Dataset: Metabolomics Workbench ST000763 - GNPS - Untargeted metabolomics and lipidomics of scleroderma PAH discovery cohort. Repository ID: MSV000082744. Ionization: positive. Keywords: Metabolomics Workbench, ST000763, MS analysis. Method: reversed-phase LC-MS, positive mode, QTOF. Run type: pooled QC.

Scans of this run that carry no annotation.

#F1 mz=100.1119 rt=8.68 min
53.041 6
54.987 3
55.057 100
58.069 6
59.068 2
83.088 72
100.114 79

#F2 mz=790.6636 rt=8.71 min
88.114 13
111.092 1
184.074 1
605.548 6
697.328 1
705.572 2
730.412 1
772.554 1
790.665 100

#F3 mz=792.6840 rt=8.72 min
88.114 15
184.075 1
308.291 1
387.289 1
603.538 1
790.157 1
792.683 100

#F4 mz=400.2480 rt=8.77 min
74.099 2
88.114 100
121.063 2
271.154 10
311.303 2
383.280 15
400.247 47

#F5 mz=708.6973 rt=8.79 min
59.063 7
88.114 6
409.335 3
411.346 18
437.365 4
465.394 2
491.408 20
519.441 19
547.473 3
708.697 100

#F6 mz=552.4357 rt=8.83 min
88.114 4
205.161 6
264.270 20
309.222 4
336.235 5
460.364 6
472.370 23
534.530 27
535.544 17
552.434 100

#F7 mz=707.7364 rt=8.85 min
88.113 9
369.351 6
524.478 15
592.577 7
608.632 45
632.633 8
667.240 8
672.599 7
690.720 96
707.744 100

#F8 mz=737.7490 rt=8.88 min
88.114 62
264.269 8
614.623 3
632.633 45
650.643 19
735.392 1
737.747 100

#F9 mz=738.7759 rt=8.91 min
88.114 100
89.116 12
264.266 6
265.272 7
615.626 4
632.636 7
633.637 62
650.650 5
651.648 28
694.610 4

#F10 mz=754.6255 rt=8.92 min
102.130 5
579.548 2
613.562 4
633.645 8
634.646 4
653.656 3
672.624 100
712.378 14
713.385 81
754.627 31

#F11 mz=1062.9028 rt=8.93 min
184.074 4
308.293 3
311.314 2
413.260 8
638.563 3
672.626 100
777.545 2
1045.804 3
1045.848 9
1062.891 64

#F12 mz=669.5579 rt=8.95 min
147.116 3
161.131 3
240.233 1
243.210 2
301.217 4
367.340 3
369.351 50
634.582 3
647.465 1
669.557 100

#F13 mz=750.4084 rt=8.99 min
88.114 4
310.312 2
617.178 4
709.379 100
750.407 18

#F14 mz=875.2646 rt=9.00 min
59.063 7
88.113 2
184.071 15
577.511 2
674.646 9
788.597 7
788.643 5
815.511 2
875.256 100

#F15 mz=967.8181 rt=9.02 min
184.074 12
685.556 2
880.718 1
907.722 1
967.816 100

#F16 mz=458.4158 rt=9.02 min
88.114 100
102.127 5
371.189 5
398.282 10
398.304 7
423.343 3
441.334 21
458.419 58

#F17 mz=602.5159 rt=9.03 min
88.113 42
384.321 2
567.420 1
602.517 100

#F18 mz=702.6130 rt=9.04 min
161.133 1
317.215 4
333.202 2
334.211 2
369.350 15
684.554 1
685.495 1
685.554 12
700.243 1
702.605 100

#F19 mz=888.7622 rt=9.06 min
571.469 3
573.488 5
575.500 10
577.517 3
591.491 3
597.487 14
835.719 4
853.724 100
871.728 3
888.756 71

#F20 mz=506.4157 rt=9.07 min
74.099 2
88.113 42
102.127 4
116.144 100
446.065 8
446.218 6

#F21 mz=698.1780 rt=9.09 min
369.353 3
498.151 2
521.136 11
594.169 19
638.157 100
656.172 7
698.178 55

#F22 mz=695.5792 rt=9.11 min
327.233 2
369.352 19
580.536 100

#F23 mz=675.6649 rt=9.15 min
360.352 41
640.627 100
658.638 4
675.665 15

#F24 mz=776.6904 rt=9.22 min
88.114 19
360.355 15
575.503 8
577.520 22
640.630 100
675.669 33
716.557 7
759.548 7
759.620 7
759.735 7

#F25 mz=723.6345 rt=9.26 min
59.063 11
88.114 17
268.297 1
608.569 1
636.666 7
660.663 1
663.459 2
688.614 1
688.637 1
723.639 100

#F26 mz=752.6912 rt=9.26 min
88.113 24
361.270 1
711.375 1
717.592 1
752.689 100

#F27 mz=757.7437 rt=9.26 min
83.085 2
100.114 22
337.241 5
338.243 4
361.279 2
688.583 2
696.587 2
697.594 9
739.604 1
757.742 100

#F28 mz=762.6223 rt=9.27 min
463.378 56
465.393 100
491.409 35
517.425 32
545.456 37
547.473 21
573.485 27
575.499 24
601.519 56
680.621 45

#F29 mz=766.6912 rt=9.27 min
88.114 100
89.117 4
102.130 30
184.071 4
661.673 20
679.681 5
681.621 77
764.245 4

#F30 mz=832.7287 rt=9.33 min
88.113 10
521.457 100
547.476 4
549.488 11
559.438 3
573.484 8
575.502 24
601.518 9
603.537 7
815.675 22

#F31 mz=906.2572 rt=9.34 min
207.032 1
221.085 3
281.052 3
295.104 1
341.016 4
355.069 11
400.987 1
429.088 15
503.107 2
906.258 100

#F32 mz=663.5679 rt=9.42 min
135.118 2
147.117 3
161.133 3
175.149 2
179.142 3
243.209 2
277.217 15
295.227 35
369.352 100
663.567 61

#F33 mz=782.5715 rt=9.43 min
88.113 29
184.073 11
264.269 2
523.476 5
551.506 15
599.500 1
723.502 3
747.625 3
765.652 3
782.568 100

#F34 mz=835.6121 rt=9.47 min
88.113 3
547.481 1
548.474 3
575.500 4
576.509 11
603.533 1
604.535 4
652.592 1
715.455 2
835.621 100

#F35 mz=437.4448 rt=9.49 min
88.113 100
150.026 4
168.038 4
350.211 6
350.348 14
377.254 22
380.237 5
392.284 11
420.325 5
437.448 62

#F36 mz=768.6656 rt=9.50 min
151.075 63
184.071 100
469.414 58
470.411 100
523.451 62
549.487 64
550.474 69
627.527 92
686.557 58
751.615 73

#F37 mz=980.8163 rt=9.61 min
281.050 4
291.232 6
341.018 2
355.070 4
429.088 5
503.107 4
655.493 10
895.675 3
898.701 3
963.726 100

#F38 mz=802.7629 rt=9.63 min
264.268 19
481.425 17
502.495 15
503.409 10
505.423 14
522.522 20
575.504 18
601.516 17
784.754 100
802.762 84

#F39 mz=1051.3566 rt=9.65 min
88.114 13
89.113 2
184.071 16
185.074 5
821.643 8
823.673 6
991.599 2
991.631 3
1007.612 2
1051.355 100

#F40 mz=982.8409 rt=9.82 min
88.113 6
824.673 7
897.693 12
897.745 7
899.714 5
900.710 89
924.703 10
924.733 5
965.737 11
982.835 100

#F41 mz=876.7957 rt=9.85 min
88.112 1
100.113 1
102.129 24
564.495 1
573.480 1
575.501 2
577.530 2
603.538 4
859.678 1
876.792 100

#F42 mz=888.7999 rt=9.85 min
88.114 38
573.485 2
575.501 9
577.517 2
589.482 2
601.517 25
603.531 9
871.731 3
885.969 1
888.793 100

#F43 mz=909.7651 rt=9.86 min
59.064 3
824.681 38
827.683 1
849.679 1
874.463 1
899.705 2
909.758 100

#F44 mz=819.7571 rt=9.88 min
519.439 38
520.443 60
521.455 70
522.458 100
546.459 63
548.474 57
574.490 61
576.505 47
602.521 68
802.697 37

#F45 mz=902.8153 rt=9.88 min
60.084 1
100.112 1
102.129 31
601.515 1
603.532 1
619.451 1
622.489 1
885.694 4
885.875 1
902.808 100

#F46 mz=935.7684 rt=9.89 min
59.063 4
850.697 38
918.757 1
935.776 100

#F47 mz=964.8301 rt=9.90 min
88.114 11
102.128 3
573.482 1
575.500 16
651.529 1
653.547 6
691.534 1
947.766 4
950.708 1
964.820 100

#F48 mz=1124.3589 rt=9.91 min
88.113 19
824.672 3
849.703 8
899.756 4
950.721 8
1059.514 1
1124.369 100

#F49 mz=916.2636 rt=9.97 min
88.114 12
355.069 4
371.098 3
602.520 4
603.534 44
604.536 100
605.544 6
616.502 4
898.755 21
916.259 9

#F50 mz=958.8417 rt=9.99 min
88.114 3
611.504 3
613.516 3
625.519 5
637.519 6
649.521 4
875.711 5
876.710 100
900.707 7
941.752 5

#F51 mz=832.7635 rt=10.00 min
533.457 25
535.473 100
547.473 31
559.472 33
561.488 61
573.488 66
575.503 22
587.503 29
601.517 14
815.711 22

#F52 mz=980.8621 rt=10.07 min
100.112 1
102.129 21
655.500 1
826.694 1
945.819 1
963.727 10
980.856 100

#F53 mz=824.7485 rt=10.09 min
524.468 7
525.475 10
526.483 9
549.481 9
550.480 12
551.488 10
577.508 6
578.513 9
579.518 8
824.750 100

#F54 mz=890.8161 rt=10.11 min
88.114 35
575.501 4
577.518 23
579.533 2
603.535 4
605.547 2
617.514 1
873.749 5
887.963 1
890.808 100

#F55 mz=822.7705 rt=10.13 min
522.459 25
523.468 53
524.476 65
525.478 69
548.474 78
549.479 100
550.491 27
551.493 33
576.505 52
577.510 78

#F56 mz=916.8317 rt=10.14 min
88.114 52
601.521 3
603.534 14
605.551 6
899.770 3
913.902 2
916.826 100

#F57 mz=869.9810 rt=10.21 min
88.117 70
89.117 57
250.255 35
570.464 32
570.551 43
572.578 64
598.507 33
598.599 44
782.557 100
855.735 52

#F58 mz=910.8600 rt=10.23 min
563.499 14
577.516 27
589.518 100
611.502 31
613.516 18
623.501 20
625.516 19
637.516 18
892.844 51
893.754 47

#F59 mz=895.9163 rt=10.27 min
88.113 100
89.117 28
577.515 6
578.514 7
579.521 4
580.525 4
827.704 23
830.660 6
860.708 8
878.740 4

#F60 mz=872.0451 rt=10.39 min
265.267 17
551.505 24
572.571 27
573.496 23
575.485 16
575.524 20
577.521 23
600.514 24
600.606 50
854.834 100
